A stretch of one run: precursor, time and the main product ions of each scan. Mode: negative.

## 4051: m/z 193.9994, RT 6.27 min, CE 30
m/z (Th): 79.956 80.964 106.980
Abund: 100.0 7.0 15.3

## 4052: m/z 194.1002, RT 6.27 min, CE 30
m/z (Th): 79.956 80.964 106.980
Abund: 100.0 7.3 17.7

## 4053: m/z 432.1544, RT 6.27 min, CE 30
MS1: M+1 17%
m/z (Th): 194.049
Abund: 100.0

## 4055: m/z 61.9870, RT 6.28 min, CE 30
m/z (Th): 61.987
Abund: 100.0

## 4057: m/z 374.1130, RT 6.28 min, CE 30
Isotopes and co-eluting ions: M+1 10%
m/z (Th): 194.049
Abund: 100.0

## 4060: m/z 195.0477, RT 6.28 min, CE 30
m/z (Th): 79.956 80.956 106.980
Abund: 100.0 9.4 14.0

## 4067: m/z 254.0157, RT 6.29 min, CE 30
m/z (Th): 61.987
Abund: 100.0

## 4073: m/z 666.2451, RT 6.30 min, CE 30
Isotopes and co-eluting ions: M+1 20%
m/z (Th): 194.049
Abund: 100.0

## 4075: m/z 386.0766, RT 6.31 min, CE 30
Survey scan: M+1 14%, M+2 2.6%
m/z (Th): 194.049
Abund: 100.0

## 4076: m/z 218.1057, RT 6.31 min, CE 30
m/z (Th): 72.992 88.040 100.003 123.115
Abund: 100.0 7.2 32.9 5.3

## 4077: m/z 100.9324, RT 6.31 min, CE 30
m/z (Th): 57.006 59.012 73.028 95.009 100.932
Abund: 2.0 2.6 2.9 1.9 100.0

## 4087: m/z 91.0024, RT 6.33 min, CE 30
m/z (Th): 54.045 54.255 54.842 63.894
Abund: 84.7 90.5 98.2 100.0

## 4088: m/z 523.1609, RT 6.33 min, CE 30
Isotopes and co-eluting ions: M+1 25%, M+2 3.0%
m/z (Th): 194.049
Abund: 100.0

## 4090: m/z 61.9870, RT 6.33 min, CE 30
m/z (Th): 61.987
Abund: 100.0

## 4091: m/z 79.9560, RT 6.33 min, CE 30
m/z (Th): 51.373 78.082 79.956
Abund: 1.9 1.9 100.0

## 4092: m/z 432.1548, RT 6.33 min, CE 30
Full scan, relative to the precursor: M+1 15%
m/z (Th): 194.049
Abund: 100.0

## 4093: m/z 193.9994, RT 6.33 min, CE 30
m/z (Th): 79.956 106.980 193.997
Abund: 100.0 17.2 7.3

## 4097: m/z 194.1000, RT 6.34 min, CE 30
m/z (Th): 79.956 80.964 106.980
Abund: 100.0 8.3 21.1

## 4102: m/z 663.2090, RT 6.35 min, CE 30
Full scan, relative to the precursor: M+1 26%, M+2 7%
m/z (Th): 194.049
Abund: 100.0

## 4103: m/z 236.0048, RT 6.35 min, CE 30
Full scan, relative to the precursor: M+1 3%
m/z (Th): 61.987 120.044 142.998
Abund: 100.0 2.1 10.8

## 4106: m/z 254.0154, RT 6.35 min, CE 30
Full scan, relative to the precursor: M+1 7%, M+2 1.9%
m/z (Th): 61.987
Abund: 100.0

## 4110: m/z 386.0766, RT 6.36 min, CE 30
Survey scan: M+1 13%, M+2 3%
m/z (Th): 194.049
Abund: 100.0

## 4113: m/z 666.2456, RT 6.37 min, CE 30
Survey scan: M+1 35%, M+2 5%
m/z (Th): 194.049
Abund: 100.0

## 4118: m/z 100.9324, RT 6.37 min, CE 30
m/z (Th): 59.013 73.028 100.933
Abund: 3.8 13.4 100.0

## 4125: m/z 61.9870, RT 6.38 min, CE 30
m/z (Th): 61.987
Abund: 100.0

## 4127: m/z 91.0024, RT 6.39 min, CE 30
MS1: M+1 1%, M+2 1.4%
m/z (Th): 52.293 53.594 62.424 83.918
Abund: 86.9 90.9 100.0 91.2

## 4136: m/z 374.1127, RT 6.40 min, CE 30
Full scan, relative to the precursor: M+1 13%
m/z (Th): 166.050 194.049
Abund: 2.8 100.0

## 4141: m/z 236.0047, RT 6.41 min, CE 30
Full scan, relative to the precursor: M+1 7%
m/z (Th): 61.987 142.998
Abund: 100.0 11.3

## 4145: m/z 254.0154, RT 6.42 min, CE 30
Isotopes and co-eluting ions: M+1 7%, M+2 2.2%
m/z (Th): 61.987
Abund: 100.0

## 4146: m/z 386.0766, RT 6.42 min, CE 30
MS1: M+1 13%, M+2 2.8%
m/z (Th): 194.049
Abund: 100.0

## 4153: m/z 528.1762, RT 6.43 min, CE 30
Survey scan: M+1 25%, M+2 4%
m/z (Th): 194.049
Abund: 100.0

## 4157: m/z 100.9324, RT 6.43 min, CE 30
m/z (Th): 59.013 64.926 73.028 100.932
Abund: 6.4 3.6 6.7 100.0

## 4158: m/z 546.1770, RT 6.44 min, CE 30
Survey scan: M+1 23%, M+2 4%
m/z (Th): 194.049
Abund: 100.0

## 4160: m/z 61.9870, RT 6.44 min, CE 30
m/z (Th): 61.987
Abund: 100.0

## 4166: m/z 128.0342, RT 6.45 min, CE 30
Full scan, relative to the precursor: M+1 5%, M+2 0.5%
m/z (Th): 82.028 128.034
Abund: 3.1 100.0

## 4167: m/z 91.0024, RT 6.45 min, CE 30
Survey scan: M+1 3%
m/z (Th): 59.917 67.278 78.559
Abund: 84.6 82.5 100.0

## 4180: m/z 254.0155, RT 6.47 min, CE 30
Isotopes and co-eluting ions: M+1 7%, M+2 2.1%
m/z (Th): 61.987
Abund: 100.0

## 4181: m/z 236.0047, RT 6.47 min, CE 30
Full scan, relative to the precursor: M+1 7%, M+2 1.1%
m/z (Th): 61.987 142.997
Abund: 100.0 10.0

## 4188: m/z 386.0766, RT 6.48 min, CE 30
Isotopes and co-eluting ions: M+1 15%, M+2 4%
m/z (Th): 194.049
Abund: 100.0

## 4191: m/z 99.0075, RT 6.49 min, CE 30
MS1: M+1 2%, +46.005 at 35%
m/z (Th): 71.013 75.100 99.008
Abund: 100.0 6.1 12.2

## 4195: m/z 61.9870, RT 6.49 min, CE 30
m/z (Th): 61.987
Abund: 100.0

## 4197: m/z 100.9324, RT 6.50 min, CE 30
m/z (Th): 55.018 59.012 73.028 87.085 100.932
Abund: 4.8 8.3 20.5 3.9 100.0

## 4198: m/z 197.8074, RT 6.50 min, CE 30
m/z (Th): 61.987 160.841 162.838 197.808
Abund: 1.9 30.8 89.8 100.0

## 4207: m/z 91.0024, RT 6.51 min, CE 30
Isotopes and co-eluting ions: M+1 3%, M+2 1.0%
m/z (Th): 51.504 59.629 80.719 86.965
Abund: 99.1 100.0 98.2 99.7

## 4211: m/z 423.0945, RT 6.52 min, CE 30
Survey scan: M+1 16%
m/z (Th): 97.003 140.009 142.025 185.031 194.049 228.037
Abund: 4.4 5.4 11.6 11.7 100.0 10.0

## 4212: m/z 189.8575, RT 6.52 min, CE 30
m/z (Th): 61.987 143.864 161.875 189.858
Abund: 15.6 100.0 56.5 14.4

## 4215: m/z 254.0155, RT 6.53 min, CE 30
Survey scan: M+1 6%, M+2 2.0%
m/z (Th): 61.987
Abund: 100.0

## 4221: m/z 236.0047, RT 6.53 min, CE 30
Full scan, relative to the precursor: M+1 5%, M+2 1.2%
m/z (Th): 61.987 142.998
Abund: 100.0 9.5

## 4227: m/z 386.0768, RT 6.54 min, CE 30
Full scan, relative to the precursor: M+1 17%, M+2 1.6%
m/z (Th): 194.049
Abund: 100.0

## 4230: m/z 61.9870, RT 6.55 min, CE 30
m/z (Th): 61.987
Abund: 100.0

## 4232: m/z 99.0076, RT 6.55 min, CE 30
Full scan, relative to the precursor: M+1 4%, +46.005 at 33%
m/z (Th): 64.951 71.013 78.964 99.008
Abund: 2.7 100.0 4.5 5.1

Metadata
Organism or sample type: Arabidopsis thaliana
Instrument: Thermo Q Exactive HF hybrid Orbitrap
Preparation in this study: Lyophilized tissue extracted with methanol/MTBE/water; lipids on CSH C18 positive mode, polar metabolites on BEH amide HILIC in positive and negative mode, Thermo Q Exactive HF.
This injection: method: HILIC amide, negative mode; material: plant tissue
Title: Arabidopsis Nit1 knockout metabolomics
